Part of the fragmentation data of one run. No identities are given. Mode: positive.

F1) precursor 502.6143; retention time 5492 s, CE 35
big peaks [40-100%]: 275.0256 331.2486 389.4029 484.2769 485.3277. mid-size peaks [10-40%]: 220.9144 247.1224 321.1394 342.4008 369.4144 411.5069 415.4587 427.3533 445.4229.

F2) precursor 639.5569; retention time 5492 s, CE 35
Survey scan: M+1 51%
big peaks [40-100%]: 389.4590 621.5323. mid-size peaks [10-40%]: 369.4191 371.3744 387.3593 388.8270 407.0555 425.2703 551.3237 580.7794 603.5284 611.6470 620.8702. small peaks [0-10%]: 579.4766.

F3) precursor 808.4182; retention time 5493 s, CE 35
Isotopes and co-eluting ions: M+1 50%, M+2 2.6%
big peaks [40-100%]: 791.4600. mid-size peaks [10-40%]: 662.4293 716.4675 792.4939. small peaks [0-10%]: 274.0964 329.2131 330.2536 497.5558 541.5096 559.5303 644.3921 680.3648 717.5964 734.3592.

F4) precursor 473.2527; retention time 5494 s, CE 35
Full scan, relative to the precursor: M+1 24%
big peaks [40-100%]: 193.0823 227.2457 245.1498 269.1832 273.1756 286.3238 287.3147 296.2276 297.2675 311.3209 314.2106 315.2506 339.2757 340.2418.

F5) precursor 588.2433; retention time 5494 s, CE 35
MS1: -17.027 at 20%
big peaks [40-100%]: 569.7090 570.5782. mid-size peaks [10-40%]: 220.9772 289.1378 469.5414 484.9362 527.3880 529.4382 539.1235 542.3576 551.2468 552.3668 559.5301 568.8763.

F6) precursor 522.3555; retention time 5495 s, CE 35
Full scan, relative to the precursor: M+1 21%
big peaks [40-100%]: 184.0349 504.4600. mid-size peaks [10-40%]: 337.2673 503.6744. small peaks [0-10%]: 333.9177 434.4877 459.5514 462.4025 463.6600 464.6744 476.3951 478.4886 480.8377.

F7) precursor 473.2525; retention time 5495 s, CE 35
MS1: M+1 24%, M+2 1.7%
big peaks [40-100%]: 193.1713 199.0539 217.1087 245.0507 247.1535 273.1113 286.2586 296.3185 311.1543 314.2317 315.3167 340.2632 353.2898 381.3626.

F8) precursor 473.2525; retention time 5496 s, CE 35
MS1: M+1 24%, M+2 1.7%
big peaks [40-100%]: 193.0956 226.1361 227.1250 245.2156 247.0879 248.2303 273.1747 286.2153 296.2859 297.2297 311.2300 314.2059 315.2834 340.2728.

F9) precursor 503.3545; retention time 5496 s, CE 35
big peaks [40-100%]: 331.3385 389.3208 485.3742. mid-size peaks [10-40%]: 281.1581 311.2993 369.4073 443.4571 445.4771 459.3606 484.5818 486.3444. small peaks [0-10%]: 273.2576 387.2810 447.2896.

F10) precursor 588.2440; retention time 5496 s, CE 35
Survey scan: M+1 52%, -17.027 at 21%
big peaks [40-100%]: 221.0960 569.5057 570.6761. mid-size peaks [10-40%]: 259.2527 265.2293 289.2953 399.1958 485.1914 516.5557 529.5378 539.3098 541.8061 552.5793 559.4773.

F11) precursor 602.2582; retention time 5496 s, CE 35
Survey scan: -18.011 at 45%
big peaks [40-100%]: 221.1190 425.3683 583.6053. mid-size peaks [10-40%]: 259.0775 275.0345 289.2647 311.2465 426.3849 484.9130 502.2780 521.0158 584.5087 585.4258. small peaks [0-10%]: 556.5811.

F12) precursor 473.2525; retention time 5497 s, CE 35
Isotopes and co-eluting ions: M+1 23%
big peaks [40-100%]: 193.2042 217.1827 245.1016 269.2569 273.1468 286.2344 287.3106 296.1977 311.2189 314.2091 315.2496 339.3331 340.3170 381.3437.

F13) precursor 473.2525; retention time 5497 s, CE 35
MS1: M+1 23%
big peaks [40-100%]: 193.1184 227.1021 245.1413 247.2312 273.2609 286.2328 287.2270 296.2614 297.2354 314.2443 315.3228 339.2892 340.2775 381.4014.

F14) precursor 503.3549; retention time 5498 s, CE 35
big peaks [40-100%]: 331.3020 389.4067 485.4998. mid-size peaks [10-40%]: 281.0918 311.3079 332.4002 335.2912 390.3668 415.2807 445.5458 447.7268 457.2802 459.2584 484.8432.

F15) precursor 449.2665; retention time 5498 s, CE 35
big peaks [40-100%]: 431.3645. mid-size peaks [10-40%]: 337.3380 389.3014 390.9192 419.1715. small peaks [0-10%]: 277.1018 361.3104 375.4608 387.3282 403.3627 405.8350 413.4108 421.3963 440.2458.

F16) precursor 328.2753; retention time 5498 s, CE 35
big peaks [40-100%]: 309.2417 310.3190. small peaks [0-10%]: 95.0172 111.0556 129.0618 143.0462 154.9646 213.0664 214.2217 227.2179 249.1895 281.1886 291.2976 292.2219.

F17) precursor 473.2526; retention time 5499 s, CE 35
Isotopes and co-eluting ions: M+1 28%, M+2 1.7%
big peaks [40-100%]: 193.1612 203.2238 247.0861 269.2141 273.1779 296.2771 297.3581 311.2704 314.2298 315.3828 339.3159 340.2558 367.2655 381.3261.

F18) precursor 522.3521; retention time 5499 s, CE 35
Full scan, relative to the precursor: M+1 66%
big peaks [40-100%]: 184.0514 504.3394. mid-size peaks [10-40%]: 337.4021. small peaks [0-10%]: 275.2266 309.2396 405.6977 422.5084 434.4927 436.3969 462.3513 464.5170 505.4776.

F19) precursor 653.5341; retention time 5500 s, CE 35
big peaks [40-100%]: 635.5392. small peaks [0-10%]: 271.0764 273.1171 387.0951 400.9896 443.3523 500.1909 521.3409 545.2216 595.5482 619.7111 620.5799 621.5751 636.5294.

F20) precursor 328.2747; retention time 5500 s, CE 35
big peaks [40-100%]: 309.2596 310.2284. mid-size peaks [10-40%]: 129.0031. small peaks [0-10%]: 111.0343 142.9919 213.1437 214.1220 227.1777 228.1778 249.1469 250.2172 282.3546 291.3333 292.2763.

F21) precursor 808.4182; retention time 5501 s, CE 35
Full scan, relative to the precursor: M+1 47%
big peaks [40-100%]: 790.4739. mid-size peaks [10-40%]: 661.4106 715.5313 791.5809. small peaks [0-10%]: 274.1285 329.2712 496.4467 540.4606 558.3839 643.2982 679.1928 733.4003 746.6298 772.5529.

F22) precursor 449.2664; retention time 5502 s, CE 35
big peaks [40-100%]: 431.3241. mid-size peaks [10-40%]: 337.3630 391.4293 413.4532. small peaks [0-10%]: 205.1708 277.2531 290.8767 361.2524 387.3194 388.8479 389.4511 405.3093 420.9267 432.2758.

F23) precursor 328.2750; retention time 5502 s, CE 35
big peaks [40-100%]: 309.2975 310.3173. mid-size peaks [10-40%]: 213.1214 249.1610. small peaks [0-10%]: 128.9869 143.0887 155.1853 227.1783 228.2031 250.2383 281.3499 282.2482 291.2715 292.2972.

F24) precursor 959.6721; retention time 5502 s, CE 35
big peaks [40-100%]: 798.7130 941.6982. mid-size peaks [10-40%]: 581.7047 638.7547 797.8454 799.6335 927.4935 940.6564. small peaks [0-10%]: 607.6667 622.5361 706.8283 709.7258 831.3080 885.2891.

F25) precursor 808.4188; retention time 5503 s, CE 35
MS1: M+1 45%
big peaks [40-100%]: 790.4861. mid-size peaks [10-40%]: 329.2637 661.4661 715.4987 791.4953. small peaks [0-10%]: 274.0767 496.5859 558.4510 643.3768 644.5472 646.5995 679.2058 716.6121 733.4166.

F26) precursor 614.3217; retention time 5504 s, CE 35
big peaks [40-100%]: 265.1049 568.2386 579.3917 595.3264 596.3342 597.3912. mid-size peaks [10-40%]: 283.2984 375.7236 407.3865 545.4640 553.4680 565.6064 569.4572 581.3884.

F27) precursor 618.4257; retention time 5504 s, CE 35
big peaks [40-100%]: 423.4169 582.6824 599.5809 600.5050. mid-size peaks [10-40%]: 221.2194 337.3092 339.3637 383.3323 409.2800 476.4760 503.5712 573.5457 581.9533 601.5803.

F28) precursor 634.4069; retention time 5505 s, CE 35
big peaks [40-100%]: 493.5121 616.6259. mid-size peaks [10-40%]: 591.4352 615.6329. small peaks [0-10%]: 282.3289 341.2441 378.3692 407.3751 504.2894 573.7007 575.4134 598.0568 599.4650 613.2075.

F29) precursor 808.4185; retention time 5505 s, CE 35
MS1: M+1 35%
big peaks [40-100%]: 790.5249. mid-size peaks [10-40%]: 661.4872 715.5466 791.5787. small peaks [0-10%]: 274.1092 329.2945 496.5699 515.3463 517.4390 643.3779 662.5341 679.2353 716.4598 733.6328.

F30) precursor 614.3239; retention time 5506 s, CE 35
big peaks [40-100%]: 595.5870 596.5696 597.3842. mid-size peaks [10-40%]: 223.2465 442.4588 467.3231 486.8869 530.7192 537.2175 539.3297 553.5372 558.6689 567.7316 569.1747.

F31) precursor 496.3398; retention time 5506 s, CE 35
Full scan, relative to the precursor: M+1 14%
big peaks [40-100%]: 478.4470. mid-size peaks [10-40%]: 184.0391. small peaks [0-10%]: 479.2342.

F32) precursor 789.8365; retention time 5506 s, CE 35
big peaks [40-100%]: 771.5873. mid-size peaks [10-40%]: 307.2054 451.1677 507.7023 587.7941 619.8625 745.6944 753.6344 757.2309 759.4307 772.6678. small peaks [0-10%]: 491.4925 612.3519 717.4306.

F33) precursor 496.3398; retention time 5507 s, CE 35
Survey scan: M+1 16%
big peaks [40-100%]: 478.4278. mid-size peaks [10-40%]: 183.9719. small peaks [0-10%]: 436.2253 479.3542.

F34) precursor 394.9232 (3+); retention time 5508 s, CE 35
big peaks [40-100%]: 348.3060 359.2540 376.3421 377.3183. mid-size peaks [10-40%]: 223.0614 275.2307 306.1893 307.2953 335.2373 337.3549 349.3120 358.5654 366.4189 367.3287.

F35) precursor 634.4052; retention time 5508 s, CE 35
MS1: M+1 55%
big peaks [40-100%]: 493.4570 616.5538. mid-size peaks [10-40%]: 313.3110 591.4877 615.5900. small peaks [0-10%]: 282.3514 407.4752 468.0911 575.4538 587.8377 588.6569 590.8411 601.7178 617.5946.

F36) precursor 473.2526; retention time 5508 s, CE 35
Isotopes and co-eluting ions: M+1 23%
big peaks [40-100%]: 227.0947 228.2038 245.1702 248.1033 274.1404 287.2737 297.2776 298.2639 315.3089 316.2975 340.3275 341.3204 382.2999 457.3904.

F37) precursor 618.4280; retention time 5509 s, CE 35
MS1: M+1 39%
big peaks [40-100%]: 423.3902 599.4698 600.4306. mid-size peaks [10-40%]: 221.1678 288.1890 347.3389 424.4518 427.3046 558.5706 560.6004 573.4282 581.8603 582.5233 601.4162.

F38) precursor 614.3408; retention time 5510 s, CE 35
big peaks [40-100%]: 595.3824 596.4012. mid-size peaks [10-40%]: 282.2994 365.2713 425.3214 521.1417 525.4479 554.6658 555.6400 567.7075 569.5489 578.4288 585.8851 597.3096.

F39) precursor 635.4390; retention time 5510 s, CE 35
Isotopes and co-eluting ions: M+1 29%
big peaks [40-100%]: 425.2972 493.4232. mid-size peaks [10-40%]: 313.3661 494.4579 616.5940 617.5466. small peaks [0-10%]: 396.0847 407.3981 481.4180 505.3349 575.5512 591.3623 603.0207.

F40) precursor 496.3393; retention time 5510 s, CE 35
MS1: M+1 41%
big peaks [40-100%]: 478.4904. mid-size peaks [10-40%]: 184.1310 477.8472. small peaks [0-10%]: 422.3123 436.5035 452.7985 479.3179.

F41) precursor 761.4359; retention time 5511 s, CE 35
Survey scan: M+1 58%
big peaks [40-100%]: 409.3152 410.4378. mid-size peaks [10-40%]: 744.6036. small peaks [0-10%]: 350.3031 392.3363 434.2584 435.4805 563.4914 564.4956 584.4871 715.7958 726.5135 743.4775 745.5496.

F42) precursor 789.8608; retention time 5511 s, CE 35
big peaks [40-100%]: 573.5791 643.3580 715.4993 729.7834 744.5183 745.5313 771.2646 771.9375 772.6880. mid-size peaks [10-40%]: 613.5800 630.3118 659.5496 680.0095 728.8400.

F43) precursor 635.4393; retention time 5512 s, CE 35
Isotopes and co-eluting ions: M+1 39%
big peaks [40-100%]: 425.3164 493.3814. mid-size peaks [10-40%]: 494.4854 591.2372 616.5626 617.4938. small peaks [0-10%]: 282.3185 407.3808 505.4995 577.5935 592.2776 599.5869 603.6020.

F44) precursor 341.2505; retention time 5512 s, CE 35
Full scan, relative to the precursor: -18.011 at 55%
big peaks [40-100%]: 323.2000. mid-size peaks [10-40%]: 228.0880 229.1422 247.1370. small peaks [0-10%]: 121.0757 151.9709 165.0712 167.0455 169.0416 173.0709 215.1493 265.2231 294.9491 305.1472.

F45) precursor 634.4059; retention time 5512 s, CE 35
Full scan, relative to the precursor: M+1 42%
big peaks [40-100%]: 493.4313 616.5443. mid-size peaks [10-40%]: 313.3431 591.3784 615.5986. small peaks [0-10%]: 237.1620 341.2875 342.3287 407.3026 423.5139 426.3332 573.6638 587.3869 601.5256.

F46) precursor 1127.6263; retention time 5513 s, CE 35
big peaks [40-100%]: 578.0873 601.7284 608.6378 621.0125 879.5319 954.9115 998.9596 1052.8120 1059.7665 1067.1770 1082.1721. mid-size peaks [10-40%]: 625.4749 930.2275 1056.0952.

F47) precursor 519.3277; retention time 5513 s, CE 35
big peaks [40-100%]: 487.2227 488.3375 501.5096. mid-size peaks [10-40%]: 271.1832 431.1529 432.1786 459.3866 461.4835 500.7410. small peaks [0-10%]: 281.1292 349.4162 375.1258 389.3588 433.3754.

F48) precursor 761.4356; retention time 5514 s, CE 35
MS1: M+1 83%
big peaks [40-100%]: 409.3683. mid-size peaks [10-40%]: 743.6622. small peaks [0-10%]: 365.4015 391.3485 392.2514 434.4335 742.8720.

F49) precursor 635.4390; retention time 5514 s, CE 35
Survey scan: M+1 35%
big peaks [40-100%]: 425.3960 493.4360. mid-size peaks [10-40%]: 494.4687 616.5316 617.5340. small peaks [0-10%]: 282.3530 313.3612 314.3347 407.4855 575.4522 589.7729 591.3492 603.3179.

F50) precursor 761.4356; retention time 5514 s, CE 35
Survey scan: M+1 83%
big peaks [40-100%]: 409.3270 410.2841. mid-size peaks [10-40%]: 744.5341. small peaks [0-10%]: 365.3398 391.3123 392.4247 434.2938 563.4670 564.4979 583.5983 584.5461 716.6085 743.5739.

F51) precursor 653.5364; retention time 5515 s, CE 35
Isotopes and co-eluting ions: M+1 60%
big peaks [40-100%]: 635.6119. mid-size peaks [10-40%]: 634.8853. small peaks [0-10%]: 271.2014 272.2950 273.1610 403.4959 439.4460 520.4152 521.2407 523.3923 593.3900 607.5793 617.2241 620.5097.

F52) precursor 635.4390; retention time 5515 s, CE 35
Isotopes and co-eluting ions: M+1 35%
big peaks [40-100%]: 425.3447. mid-size peaks [10-40%]: 426.4592 494.4821 617.5280. small peaks [0-10%]: 495.5512 575.2422 618.5402.

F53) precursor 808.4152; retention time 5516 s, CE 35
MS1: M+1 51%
big peaks [40-100%]: 790.5967. mid-size peaks [10-40%]: 496.3927 661.5245 715.4838 789.8218. small peaks [0-10%]: 301.1603 515.4518 558.5862 612.5610 733.5511 761.5300 763.7217 772.5950 775.9468.

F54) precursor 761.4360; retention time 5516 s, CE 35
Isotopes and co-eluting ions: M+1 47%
big peaks [40-100%]: 409.3129. small peaks [0-10%]: 364.4467 391.3550 392.4205 434.3794 563.4465 615.4991 715.3812 742.7259 743.5276 744.4362.

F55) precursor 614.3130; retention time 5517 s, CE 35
big peaks [40-100%]: 595.3740 596.3179. mid-size peaks [10-40%]: 197.0326 283.2957 363.3854 373.3220 385.4309 453.2665 550.6277 567.5578 568.5281 569.6000 579.2415 597.5320.

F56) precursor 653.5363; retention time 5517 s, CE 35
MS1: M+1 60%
big peaks [40-100%]: 635.5833. mid-size peaks [10-40%]: 634.6506. small peaks [0-10%]: 271.1695 271.9842 273.2437 401.4955 402.7689 409.3041 443.3857 511.4548 521.2640 571.5742 618.5884 636.2828.

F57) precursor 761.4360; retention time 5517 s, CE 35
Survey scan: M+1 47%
big peaks [40-100%]: 409.3175 410.2947. mid-size peaks [10-40%]: 744.6168. small peaks [0-10%]: 245.1741 347.4116 350.2147 365.4225 391.3901 392.4012 563.5900 584.5930 732.5751 743.4918 745.6005.

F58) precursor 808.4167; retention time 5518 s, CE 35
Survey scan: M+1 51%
big peaks [40-100%]: 790.4676. mid-size peaks [10-40%]: 661.5654 715.6457 733.4378 789.8090. small peaks [0-10%]: 419.2253 482.5034 496.5204 540.5777 558.5208 643.4535 679.2567 687.5151 776.7065.

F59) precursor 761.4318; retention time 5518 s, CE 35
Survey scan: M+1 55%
big peaks [40-100%]: 409.3117. mid-size peaks [10-40%]: 743.5898. small peaks [0-10%]: 365.3393 391.3051 434.3530 563.3757 582.4788 673.5331 682.2538 725.5596 742.8585 744.4099.

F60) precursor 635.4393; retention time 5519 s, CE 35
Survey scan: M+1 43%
big peaks [40-100%]: 425.3080. mid-size peaks [10-40%]: 426.4054 494.5745 617.5537 618.6020. small peaks [0-10%]: 283.3076 314.3495 493.7374 575.4919 589.6498 592.5228.

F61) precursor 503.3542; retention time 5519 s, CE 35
big peaks [40-100%]: 487.3706. mid-size peaks [10-40%]: 331.2988 389.4341 390.4137 427.4216 445.1919 485.5241 486.4523. small peaks [0-10%]: 265.3272 430.8633 457.9233 460.0386 462.7819 469.0356.

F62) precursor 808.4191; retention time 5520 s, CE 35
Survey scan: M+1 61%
big peaks [40-100%]: 790.3487. mid-size peaks [10-40%]: 496.4762 715.5758. small peaks [0-10%]: 329.2437 399.2259 500.2081 612.6225 646.3401 661.4515 679.1485 687.5438 733.6673 746.4018 775.4203.

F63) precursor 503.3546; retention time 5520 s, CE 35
big peaks [40-100%]: 389.3694 486.6794 487.3590. mid-size peaks [10-40%]: 273.1334 311.3410 331.2899 369.3715 388.7291 390.4109 445.4507 455.0869 485.5132 495.2746. small peaks [0-10%]: 457.9813.

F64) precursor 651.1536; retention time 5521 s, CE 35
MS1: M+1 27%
big peaks [40-100%]: 271.1226 519.2460. mid-size peaks [10-40%]: 424.1343 618.4254 632.5757 633.5612. small peaks [0-10%]: 403.1637 433.2535 475.2939 509.4634 521.3514 565.1860 617.6385 619.4969.

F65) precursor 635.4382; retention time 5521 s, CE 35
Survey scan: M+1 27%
big peaks [40-100%]: 425.3561. mid-size peaks [10-40%]: 426.3632 617.5651. small peaks [0-10%]: 283.1673 494.5984 575.6882 590.0494 592.5237 618.4952.

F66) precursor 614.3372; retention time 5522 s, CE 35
big peaks [40-100%]: 595.5119 596.5015. mid-size peaks [10-40%]: 282.3540 295.0820 385.3795 428.3940 521.8157 553.2852 555.5690 567.7656 568.4767 570.3737 583.6390 597.3057.

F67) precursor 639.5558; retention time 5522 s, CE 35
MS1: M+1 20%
big peaks [40-100%]: 406.9384 621.5008. mid-size peaks [10-40%]: 371.2664 387.3436 388.7264 389.4055 465.5223 509.4288 607.6686 611.5612 620.6612. small peaks [0-10%]: 539.6981 579.5582 622.5872.

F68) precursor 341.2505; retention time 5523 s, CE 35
big peaks [40-100%]: 323.3113. mid-size peaks [10-40%]: 247.0985. small peaks [0-10%]: 143.1286 151.1862 165.0524 169.1212 173.0948 191.1905 205.0665 228.0804 229.0222 295.2132 299.2585 305.2978.

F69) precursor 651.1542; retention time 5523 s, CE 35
big peaks [40-100%]: 271.1622 519.1924. mid-size peaks [10-40%]: 632.4647 633.4865. small peaks [0-10%]: 403.2298 409.1368 423.3389 433.1810 463.4797 475.0519 501.1630 509.5771 614.9048 618.2802.

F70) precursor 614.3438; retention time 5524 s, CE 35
big peaks [40-100%]: 568.1300 595.3773 596.4999. mid-size peaks [10-40%]: 221.1434 381.3929 425.2058 439.3006 481.5887 553.5038 554.5108 559.1970 567.1936 576.5770 597.3209.

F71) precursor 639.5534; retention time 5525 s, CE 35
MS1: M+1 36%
big peaks [40-100%]: 389.4250 406.9478 621.5403. mid-size peaks [10-40%]: 195.2340 277.2181 295.2550 371.3236 387.2645 388.7192 425.3378 579.4409 612.0428 620.5808 622.5009.

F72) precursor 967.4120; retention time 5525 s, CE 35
big peaks [40-100%]: 585.3528 815.5467 853.6154 874.5162 931.9521 935.0464 948.8591 949.4782 950.9394. mid-size peaks [10-40%]: 477.2792 651.5407 761.6066 835.6537 921.4627.

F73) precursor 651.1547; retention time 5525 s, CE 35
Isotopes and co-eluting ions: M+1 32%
big peaks [40-100%]: 271.1573 519.2504. mid-size peaks [10-40%]: 632.8282. small peaks [0-10%]: 409.3406 424.3657 433.2475 501.0905 565.1817 591.5634 614.6302 615.4070 618.2627 632.0917 633.7320.

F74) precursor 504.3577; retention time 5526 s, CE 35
big peaks [40-100%]: 331.3354 389.3274 487.3459. mid-size peaks [10-40%]: 273.1243 390.4793 427.6778 444.4988 445.4587 446.4921 458.3823 459.4519 462.8763 485.7177. small peaks [0-10%]: 327.3793.

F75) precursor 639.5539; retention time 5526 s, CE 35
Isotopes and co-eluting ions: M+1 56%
big peaks [40-100%]: 389.4669 406.7864 621.5268. mid-size peaks [10-40%]: 369.2705 387.3560 579.6384 611.4431 620.8542 622.5018. small peaks [0-10%]: 553.6169 577.4800 581.7272 603.6205 606.8033.

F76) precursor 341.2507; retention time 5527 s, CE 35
big peaks [40-100%]: 323.2365. small peaks [0-10%]: 121.0368 135.0988 169.1148 173.0393 191.1373 203.1199 205.1974 228.1154 229.0503 247.1231 295.3535 305.1319 313.2515.

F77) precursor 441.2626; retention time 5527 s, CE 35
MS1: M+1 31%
big peaks [40-100%]: 407.3224. mid-size peaks [10-40%]: 297.3140 423.3415 424.2185. small peaks [0-10%]: 213.1077 239.1454 315.2938 367.9632 381.4500 386.0050 395.1266 396.4214 405.3098 422.2650.

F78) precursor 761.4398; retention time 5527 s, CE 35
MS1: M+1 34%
big peaks [40-100%]: 409.3320. mid-size peaks [10-40%]: 743.5317. small peaks [0-10%]: 391.2533 392.3536 434.4462 535.2723 563.4269 583.5911 699.3835 717.1265 717.8026 733.6549 742.6724 744.6701.

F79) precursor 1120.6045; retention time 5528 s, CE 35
big peaks [40-100%]: 771.6541 914.5958 919.9075 942.6075 1001.2527 1048.2390 1050.5051 1052.5112 1083.8176. mid-size peaks [10-40%]: 615.2817 696.2690 875.0437 1020.1714 1073.6104.

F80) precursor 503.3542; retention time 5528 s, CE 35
big peaks [40-100%]: 331.3167 389.4004 485.4916. mid-size peaks [10-40%]: 273.1927 281.0934 369.3818 390.3964 427.3432 443.4717 445.4585 457.4449 459.3066. small peaks [0-10%]: 452.3469 467.1409.

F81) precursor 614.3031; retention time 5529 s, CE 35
big peaks [40-100%]: 567.8868 568.5878 577.5115 578.4928 595.6244 596.5048. mid-size peaks [10-40%]: 425.3489 441.5247 539.9236 546.5738 554.4011 585.7270 597.4479 605.2175.

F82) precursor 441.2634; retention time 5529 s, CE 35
big peaks [40-100%]: 407.3251. mid-size peaks [10-40%]: 423.3731 424.3426. small peaks [0-10%]: 213.0795 239.0880 297.2086 315.2941 367.2792 367.9041 381.2958 385.8014 395.4074 405.3772 406.3344.

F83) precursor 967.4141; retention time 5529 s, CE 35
big peaks [40-100%]: 948.7416 949.7261. mid-size peaks [10-40%]: 685.4086 698.9042 711.2485 743.1193 761.6400 782.4444 802.8574 851.7079 908.8060 923.8508 931.0634 950.6314.

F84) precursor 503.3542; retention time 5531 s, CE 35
big peaks [40-100%]: 331.3470 389.3359 485.4317. mid-size peaks [10-40%]: 273.2444 281.1197 369.3640 385.3031 390.3495 415.2855 427.4153 443.5453 445.3587 447.3941 484.7347.

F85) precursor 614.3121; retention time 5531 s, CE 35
big peaks [40-100%]: 567.7938 568.5043 595.4441 596.4939. mid-size peaks [10-40%]: 283.2722 311.0790 381.2574 439.2735 553.6677 569.6888 578.5588 579.4427 582.7451 597.5492.

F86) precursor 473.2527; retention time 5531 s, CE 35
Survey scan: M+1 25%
big peaks [40-100%]: 454.4228 455.3011. mid-size peaks [10-40%]: 227.2121 245.2840 273.1355 296.0329 311.3134 315.2819 329.2672 339.3706 363.3592 423.4125 427.3021 437.3612.

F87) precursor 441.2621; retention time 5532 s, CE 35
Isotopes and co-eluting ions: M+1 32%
big peaks [40-100%]: 407.3888. mid-size peaks [10-40%]: 423.1908 424.3110. small peaks [0-10%]: 239.2127 295.1671 297.2992 313.2375 315.2610 367.8055 381.3722 383.3202 396.4518 405.1801 406.3238.

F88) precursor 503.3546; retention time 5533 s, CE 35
big peaks [40-100%]: 331.3711 389.3423 485.4109. mid-size peaks [10-40%]: 273.1607 327.3596 369.2666 385.3542 390.2920 415.3213 484.6559. small peaks [0-10%]: 311.2426 329.2736 427.3782 457.2644.

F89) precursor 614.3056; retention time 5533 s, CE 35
big peaks [40-100%]: 509.7039 568.3401 595.3336 596.4062 597.4714. mid-size peaks [10-40%]: 282.1168 412.7858 483.4183 484.3762 551.7147 553.2753 565.4410 567.3981 579.4121.

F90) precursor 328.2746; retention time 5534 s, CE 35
big peaks [40-100%]: 309.2137 310.2837. mid-size peaks [10-40%]: 249.2180. small peaks [0-10%]: 111.1052 129.0352 143.0138 155.0821 213.2309 214.2536 227.0688 250.2527 281.1910 291.2951 292.3076.

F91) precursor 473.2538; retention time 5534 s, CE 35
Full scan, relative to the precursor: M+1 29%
big peaks [40-100%]: 454.4316 455.3590. mid-size peaks [10-40%]: 245.2239 255.0978 273.0873 287.1620 311.2490 315.3448 381.3715 421.4161 423.4095 427.1565 437.3673 441.3766.

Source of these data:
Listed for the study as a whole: Petroselinum crispum, blank sample
Instrument: LTQ-FT (Thermo Fisher Scientific)
Sample: cultivar: Paramount; tissue: root; treatment: cultivation shelf grown; organism: Petroselinum crispum
Study: LC-MS analysis of parsley
